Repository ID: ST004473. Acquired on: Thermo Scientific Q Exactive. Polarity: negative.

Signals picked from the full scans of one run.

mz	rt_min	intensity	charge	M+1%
673.973	17.19	4.6e5	-	-
362.982	17.19	4.5e5	-	-
633.980	17.19	3.4e5	-	-
513.488	17.19	3.1e5	-	-
330.989	17.19	1.6e5	-	-
304.858	17.19	1.2e6	-	-
852.952	17.19	4.4e5	-	-
756.542	17.19	3.5e5	-	-
141.968	17.19	3.5e5	-	-
904.984	17.19	3.5e5	-	-
468.714	17.19	2.9e5	-	-
580.997	17.19	2.8e5	-	-
728.022	17.19	2.7e5	-	-
591.993	17.19	2.0e5	-	-
386.791	17.20	7.0e5	-	-
82.003	17.20	5.4e5	-	-
632.952	17.20	5.0e5	-	-
471.985	17.20	4.0e5	-	-
688.945	17.20	3.8e5	-	-
676.993	17.20	3.2e5	-	-
630.960	17.20	3.0e5	-	-
447.967	17.20	2.4e5	-	-
376.964	17.20	2.0e5	-	-
553.989	17.20	1.0e6	-	-
106.041	17.20	5.2e5	-	-
800.968	17.20	2.9e5	-	-
636.465	17.20	2.8e5	-	-
142.085	17.20	2.7e5	-	-
551.976	17.20	2.4e5	-	-
141.147	17.21	8.6e5	-	-
759.964	17.21	2.6e5	-	-
222.893	17.21	9.5e5	-	-
142.074	17.21	7.0e5	-	-
694.505	17.21	3.1e5	-	-
292.003	17.21	2.7e5	-	-
345.221	17.21	2.5e5	-	-
715.540	17.21	2.2e5	-	-
82.003	17.22	6.9e5	-	-
594.962	17.22	5.4e5	-	-
606.971	17.22	3.3e5	-	-
677.466	17.22	2.8e5	-	-
551.443	17.22	2.8e5	-	-
805.028	17.22	2.4e5	-	-
706.487	17.22	5.0e5	-	-
673.973	17.22	3.6e5	-	-
942.996	17.22	2.7e5	-	-
488.984	17.22	2.7e5	-	-
698.999	17.23	5.6e5	-	-
885.966	17.23	4.1e5	-	-
674.978	17.23	3.3e5	-	-
605.017	17.23	3.1e5	-	-
512.986	17.23	1.1e6	-	-
305.229	17.23	7.6e5	-	-
692.974	17.23	7.3e5	-	-
469.352	17.23	5.7e5	-	-
792.483	17.23	5.6e5	-	-
603.973	17.23	5.3e5	-	-
387.321	17.23	4.2e5	-	-
759.469	17.23	4.0e5	-	-
553.960	17.23	3.7e5	-	-
583.981	17.23	3.5e5	-	-
774.976	17.23	3.4e5	-	-
781.003	17.23	3.2e5	-	-
882.473	17.23	2.3e5	-	-
600.965	17.23	2.3e5	-	-
561.975	17.24	4.8e5	2	56
764.027	17.24	2.9e5	-	-
858.512	17.24	2.7e5	-	-
365.964	17.24	2.5e5	-	-
340.990	17.24	2.3e5	-	-
87.009	17.24	4.1e5	-	-
763.962	17.24	3.2e5	-	-
860.938	17.24	2.8e5	-	-
227.005	17.24	1.6e5	-	-
124.002	17.25	2.4e5	-	-
471.009	17.25	9.5e5	-	-
304.821	17.25	7.7e5	-	-
635.992	17.25	6.0e5	-	-
796.960	17.25	4.1e5	-	-
602.977	17.25	3.9e5	-	-
643.980	17.25	3.0e5	-	-
778.935	17.25	2.8e5	-	-
639.956	17.25	2.7e5	-	-
833.485	17.26	3.5e5	-	-
673.029	17.26	3.5e5	-	-
811.949	17.26	2.6e5	-	-
769.022	17.26	2.3e5	-	-
136.991	17.26	2.2e5	-	-
387.268	17.26	1.2e6	-	-
860.996	17.26	4.6e5	-	-
910.993	17.26	4.6e5	-	-
944.007	17.26	4.1e5	-	-
687.021	17.26	3.9e5	-	-
636.018	17.26	3.9e5	-	-
386.730	17.26	3.8e5	-	-
166.984	17.26	3.4e5	-	-
203.033	17.26	2.3e5	-	-
156.998	17.27	4.2e5	-	-
226.028	17.27	3.1e5	-	-
677.961	17.27	2.8e5	-	-
542.480	17.27	2.7e5	-	-
142.321	17.27	2.6e5	-	-
493.995	17.27	1.1e6	1	28
646.017	17.27	4.4e5	-	-
792.984	17.27	3.1e5	-	-
942.941	17.28	5.6e5	-	-
624.484	17.28	5.3e5	-	-
717.017	17.28	5.2e5	-	-
591.970	17.28	3.6e5	-	-
645.476	17.28	2.4e5	-	-
674.540	17.28	2.2e5	-	-
742.992	17.28	2.0e5	-	-
778.992	17.28	7.7e5	-	-
770.948	17.28	4.0e5	-	-
755.976	17.28	3.7e5	-	-
899.013	17.28	3.1e5	-	-
182.013	17.29	1.2e6	-	-
562.972	17.29	4.2e5	-	-
677.466	17.29	3.4e5	-	-
802.953	17.29	2.7e5	-	-
756.952	17.29	2.7e5	-	-
893.951	17.29	2.7e5	-	-
606.943	17.29	2.6e5	-	-
762.962	17.29	1.0e6	-	-
222.891	17.29	9.4e5	-	-
304.818	17.29	7.8e5	-	-
717.966	17.29	7.4e5	-	-
669.479	17.29	7.0e5	-	-
554.015	17.29	4.9e5	-	-
612.002	17.29	4.3e5	-	-
386.735	17.29	4.2e5	-	-
858.011	17.29	4.2e5	-	-
838.955	17.29	2.6e5	-	-
808.985	17.29	1.6e5	-	-
627.976	17.30	1.3e6	-	-
586.975	17.30	1.2e6	-	-
594.990	17.30	1.1e6	-	-
799.969	17.30	6.0e5	2	64
504.971	17.30	5.0e5	-	-
554.991	17.30	4.6e5	-	-
665.985	17.30	3.1e5	-	-
794.966	17.30	3.0e5	-	-
920.046	17.30	2.8e5	-	-
633.980	17.30	2.8e5	-	-
926.967	17.30	9.1e5	-	-
776.509	17.30	4.7e5	-	-
493.492	17.30	4.0e5	-	-
841.472	17.30	3.2e5	-	-
592.979	17.30	2.8e5	-	-
594.962	17.31	5.2e5	-	-
706.487	17.31	5.1e5	-	-
606.970	17.31	4.0e5	-	-
767.980	17.31	3.4e5	-	-
712.963	17.31	2.8e5	-	-
952.493	17.31	2.7e5	-	-
509.968	17.31	2.3e5	-	-
758.968	17.31	8.2e5	-	-
82.003	17.31	6.8e5	-	-
336.971	17.31	5.7e5	-	-
685.976	17.31	3.6e5	-	-
624.984	17.31	2.7e5	-	-
98.975	17.31	2.7e5	-	-
386.783	17.32	1.2e6	-	-
873.986	17.32	6.1e5	-	-
602.976	17.32	5.0e5	-	-
650.988	17.32	4.7e5	-	-
858.512	17.32	3.9e5	-	-
563.515	17.32	3.6e5	-	-
688.944	17.32	3.4e5	-	-
652.960	17.32	2.6e5	-	-
156.928	17.32	2.6e5	-	-
172.958	17.32	2.5e5	-	-
844.964	17.32	9.7e5	-	-
468.705	17.32	6.0e5	-	-
362.982	17.32	4.6e5	-	-
923.472	17.32	4.2e5	-	-
631.968	17.32	4.0e5	-	-
718.966	17.32	3.9e5	-	-
534.981	17.32	3.0e5	-	-
795.974	17.32	2.6e5	-	-
703.014	17.32	2.4e5	-	-
726.982	17.32	2.4e5	-	-
841.964	17.32	2.4e5	-	-
710.481	17.33	6.0e5	-	-
776.509	17.33	4.4e5	-	-
444.986	17.33	3.5e5	-	-
951.993	17.33	3.4e5	-	-
927.966	17.33	3.2e5	-	-
554.039	17.33	2.7e5	-	-
181.035	17.33	2.3e5	-	-
522.011	17.33	3.9e5	-	-
605.017	17.33	3.5e5	-	-
944.508	17.33	3.4e5	-	-
985.509	17.33	3.3e5	-	-
788.991	17.33	2.8e5	-	-
736.009	17.33	2.4e5	-	-
751.481	17.34	7.1e5	-	-
837.980	17.34	3.6e5	-	-
550.621	17.34	2.7e5	-	-
851.026	17.34	2.5e5	-	-
695.007	17.34	2.5e5	-	-
469.420	17.34	1.9e5	-	-
922.973	17.35	3.7e5	-	-
387.322	17.35	3.9e5	-	-
647.972	17.35	3.0e5	-	-
520.973	17.35	2.7e5	-	-
480.968	17.35	2.7e5	-	-
183.014	17.36	3.2e5	-	-
674.539	17.36	2.8e5	-	-
676.965	17.36	8.1e5	-	-
862.506	17.36	7.0e5	-	-
347.021	17.36	5.6e5	-	-
265.017	17.36	4.7e5	-	-
756.543	17.36	4.5e5	-	-
429.024	17.36	3.7e5	-	-
688.974	17.36	3.4e5	-	-
537.016	17.36	3.2e5	-	-
551.444	17.36	3.2e5	-	-
387.268	17.37	1.3e6	-	-
142.074	17.37	7.1e5	-	-
673.974	17.37	4.2e5	-	-
591.971	17.37	4.2e5	-	-
665.985	17.37	3.9e5	-	-
472.037	17.37	3.2e5	-	-
963.974	17.37	3.2e5	-	-
893.953	17.37	3.0e5	-	-
800.968	17.37	2.8e5	-	-
307.003	17.37	2.8e5	-	-
263.149	17.37	2.5e5	-	-
635.963	17.37	6.2e5	-	-
140.799	17.37	4.0e5	-	-
646.018	17.37	3.4e5	-	-
222.894	17.38	8.8e5	-	-
805.028	17.38	2.8e5	-	-
763.962	17.38	2.5e5	-	-
755.976	17.38	4.5e5	-	-
833.485	17.38	4.4e5	-	-
587.476	17.38	3.5e5	-	-
99.038	17.38	2.7e5	-	-
181.087	17.38	2.7e5	-	-
157.054	17.38	2.6e5	-	-
915.485	17.39	3.5e5	-	-
583.982	17.39	3.2e5	-	-
882.474	17.39	3.1e5	-	-
794.965	17.39	1.8e5	-	-
223.149	17.39	9.4e5	-	-
305.229	17.39	8.0e5	-	-
469.350	17.39	5.9e5	-	-
852.952	17.39	5.1e5	-	-
878.961	17.39	2.9e5	-	-
887.532	17.39	2.8e5	-	-
142.322	17.39	2.4e5	-	-
171.028	17.40	1.6e5	-	-
874.985	17.40	2.5e5	-	-
644.975	17.41	4.6e5	-	-
157.123	17.41	3.0e5	-	-
136.991	17.41	2.1e5	-	-
780.503	17.42	8.2e5	-	-
795.975	17.42	3.8e5	-	-
706.987	17.42	3.2e5	-	-
818.011	17.42	2.7e5	-	-
592.973	17.42	1.5e5	-	-
668.977	17.42	1.3e6	-	-
576.999	17.42	4.8e5	-	-
444.986	17.42	3.1e5	-	-
630.959	17.42	2.7e5	-	-
468.640	17.42	2.2e5	-	-
222.890	17.43	9.0e5	-	-
166.984	17.43	3.0e5	-	-
788.992	17.43	2.6e5	-	-
261.979	17.43	2.5e5	-	-
390.034	17.43	5.7e5	-	-
956.488	17.43	3.2e5	-	-
823.010	17.43	3.1e5	-	-
837.982	17.44	4.8e5	-	-
387.319	17.44	4.6e5	-	-
654.004	17.44	1.5e5	-	-
934.953	17.44	4.5e5	-	-
603.973	17.44	3.5e5	-	-
967.970	17.44	3.0e5	-	-
511.027	17.44	2.5e5	-	-
305.855	17.44	1.5e5	-	-
612.002	17.45	7.0e5	-	-
144.024	17.45	5.2e5	-	-
919.985	17.45	4.4e5	-	-
922.972	17.45	4.3e5	-	-
632.952	17.45	3.9e5	-	-
726.980	17.45	3.2e5	-	-
139.730	17.45	3.2e5	-	-
210.000	17.45	3.1e5	-	-
412.992	17.45	2.8e5	-	-
553.959	17.45	2.7e5	-	-
606.972	17.45	2.4e5	-	-
141.074	17.45	5.9e5	-	-
833.486	17.45	5.4e5	-	-
807.955	17.45	3.5e5	-	-
763.463	17.45	3.3e5	-	-
292.003	17.45	3.1e5	-	-
896.019	17.45	2.9e5	-	-
701.991	17.45	2.7e5	-	-
791.982	17.46	9.9e5	-	-
862.505	17.46	5.1e5	-	-
646.018	17.46	4.8e5	-	-
386.731	17.46	4.5e5	-	-
969.035	17.46	3.1e5	-	-
945.010	17.46	2.7e5	-	-
902.960	17.46	1.8e5	-	-
709.979	17.46	1.3e6	-	-
862.004	17.46	1.3e6	-	-
610.970	17.46	1.1e6	-	-
305.228	17.46	8.7e5	-	-
881.972	17.46	5.5e5	-	-
728.022	17.46	5.2e5	-	-
602.977	17.46	3.8e5	-	-
736.007	17.46	3.2e5	-	-
626.945	17.46	2.5e5	-	-
223.148	17.47	9.5e5	-	-
852.951	17.47	3.5e5	-	-
129.056	17.47	2.6e5	-	-
841.972	17.47	2.9e5	-	-
542.479	17.47	2.5e5	-	-
729.947	17.47	2.4e5	-	-
910.992	17.48	7.1e5	-	-
616.999	17.48	5.3e5	-	-
747.988	17.48	4.5e5	-	-
631.968	17.48	3.5e5	-	-
721.960	17.48	3.5e5	-	-
742.993	17.48	3.5e5	-	-
636.018	17.48	3.4e5	-	-
756.979	17.48	3.3e5	-	-
940.515	17.48	3.2e5	-	-
570.986	17.48	3.0e5	-	-
451.989	17.48	2.9e5	-	-
927.967	17.48	1.6e5	-	-
128.005	17.48	1.5e5	-	-
386.784	17.48	1.4e6	-	-
895.019	17.48	1.0e6	-	-
832.983	17.48	9.6e5	-	-
510.025	17.48	8.7e5	-	-
468.705	17.48	6.4e5	-	-
583.482	17.48	5.8e5	-	-
797.541	17.48	5.7e5	-	-
932.527	17.48	5.0e5	-	-
636.494	17.48	4.7e5	-	-
776.510	17.48	4.4e5	-	-
796.961	17.48	4.0e5	-	-
874.488	17.48	3.7e5	-	-
97.027	17.48	3.5e5	-	-
550.619	17.48	3.5e5	-	-
494.995	17.48	3.3e5	-	-
554.490	17.48	3.0e5	-	-
262.876	17.48	1.7e5	-	-
98.975	17.48	1.6e5	-	-
829.491	17.49	6.0e5	2	66
714.956	17.49	4.6e5	-	-
198.976	17.49	3.7e5	-	-
985.509	17.49	3.2e5	-	-
156.928	17.49	2.6e5	-	-
115.076	17.49	1.6e5	-	-
878.961	17.49	3.1e5	-	-
180.038	17.49	3.0e5	-	-
712.964	17.49	2.9e5	-	-
860.937	17.49	2.4e5	-	-
781.004	17.50	5.3e5	-	-
860.996	17.50	5.0e5	-	-
389.006	17.50	4.9e5	-	-
741.006	17.50	4.5e5	-	-
881.047	17.50	3.5e5	-	-
734.966	17.50	3.4e5	-	-
964.474	17.50	3.1e5	-	-
263.149	17.50	2.6e5	-	-
282.975	17.50	1.8e5	-	-
839.044	17.50	1.7e5	-	-
621.009	17.50	1.7e5	-	-
222.892	17.50	1.0e6	-	-
920.046	17.50	5.5e5	-	-
715.540	17.50	5.3e5	-	-
885.966	17.50	4.7e5	-	-
955.987	17.50	4.5e5	-	-
823.010	17.50	3.9e5	-	-
591.992	17.50	3.9e5	-	-
744.014	17.50	2.8e5	-	-
99.038	17.50	2.0e5	-	-
345.220	17.50	1.7e5	-	-
778.936	17.50	1.6e5	-	-
387.267	17.51	1.4e6	1	9
200.955	17.51	3.6e5	-	-
807.957	17.51	2.7e5	-	-
747.488	17.51	5.6e5	2	83
685.977	17.51	4.6e5	-	-
682.025	17.51	3.3e5	-	-
710.981	17.51	2.9e5	-	-
157.054	17.51	2.7e5	-	-
657.498	17.52	1.4e6	-	-
469.350	17.52	6.4e5	-	-
305.224	17.52	6.3e5	-	-
858.512	17.52	6.2e5	-	-
977.021	17.52	4.8e5	-	-
952.495	17.52	4.5e5	-	-
551.443	17.52	3.5e5	-	-
